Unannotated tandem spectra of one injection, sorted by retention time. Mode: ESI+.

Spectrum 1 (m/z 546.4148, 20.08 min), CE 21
136.013 | 0.501
156.138 | 1.000
173.217 | 0.463
180.020 | 0.523
227.249 | 0.560
257.125 | 0.492
359.750 | 0.556
379.840 | 0.507
400.129 | 0.541

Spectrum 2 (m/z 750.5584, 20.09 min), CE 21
88.112 | 1.000
750.558 | 0.589

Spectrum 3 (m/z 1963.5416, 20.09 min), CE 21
155.858 | 0.763
166.422 | 0.829
183.972 | 0.843
196.129 | 0.680
216.083 | 0.833
227.531 | 0.734
232.024 | 0.703
247.343 | 0.675
848.521 | 0.769
1106.151 | 1.000
1269.542 | 0.864
1273.987 | 0.875
1909.299 | 0.792

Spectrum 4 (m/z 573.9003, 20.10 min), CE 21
61.893 | 0.805
74.096 | 0.875
102.127 | 0.920
182.004 | 0.949
239.052 | 0.799
333.710 | 0.805
427.652 | 0.938
429.774 | 1.000

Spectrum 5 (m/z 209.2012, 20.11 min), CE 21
149.023 | 0.042
167.034 | 0.006
209.201 | 1.000

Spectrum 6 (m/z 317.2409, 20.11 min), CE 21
59.972 | 0.092
102.128 | 1.000
123.879 | 0.099
130.927 | 0.093
143.981 | 0.099
253.971 | 0.092

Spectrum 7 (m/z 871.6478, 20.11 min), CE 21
209.201 | 1.000
278.033 | 0.088
289.175 | 0.086
319.369 | 0.102
341.704 | 0.093
344.977 | 0.084
579.312 | 0.087

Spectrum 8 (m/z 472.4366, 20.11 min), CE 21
55.535 | 0.384
76.455 | 0.320
80.241 | 0.326
102.128 | 1.000
113.361 | 0.307
120.523 | 0.296
228.685 | 0.313
269.247 | 0.326
455.677 | 0.319

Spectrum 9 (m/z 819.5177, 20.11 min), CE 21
108.078 | 0.436
156.175 | 1.000
171.886 | 0.446
310.041 | 0.503
441.405 | 0.555
525.393 | 0.606
743.584 | 0.525
768.814 | 0.484

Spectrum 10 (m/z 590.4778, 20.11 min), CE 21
102.128 | 1.000
254.738 | 0.137
330.843 | 0.150
439.749 | 0.140
472.745 | 0.134
581.921 | 0.160

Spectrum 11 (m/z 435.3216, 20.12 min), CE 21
50.926 | 0.208
70.890 | 0.235
93.882 | 0.213
94.025 | 0.266
142.979 | 0.204
228.876 | 0.211
435.327 | 1.000

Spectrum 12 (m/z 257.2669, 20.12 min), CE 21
53.063 | 0.010
125.107 | 0.012
130.982 | 0.014
195.013 | 0.022
196.005 | 0.012
257.267 | 1.000

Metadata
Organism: Homo sapiens; human cytomegalovirus
Acquired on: Thermo Orbitrap Exploris 240
Time: 72 hours post infection
Treatment: HCMV infection with vehicle (water)
Material: cultured primary fibroblast cells
Strain: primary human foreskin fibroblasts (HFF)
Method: positive mode, reversed phase C18
This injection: dna synthesis inhibtor: H20 Time
Data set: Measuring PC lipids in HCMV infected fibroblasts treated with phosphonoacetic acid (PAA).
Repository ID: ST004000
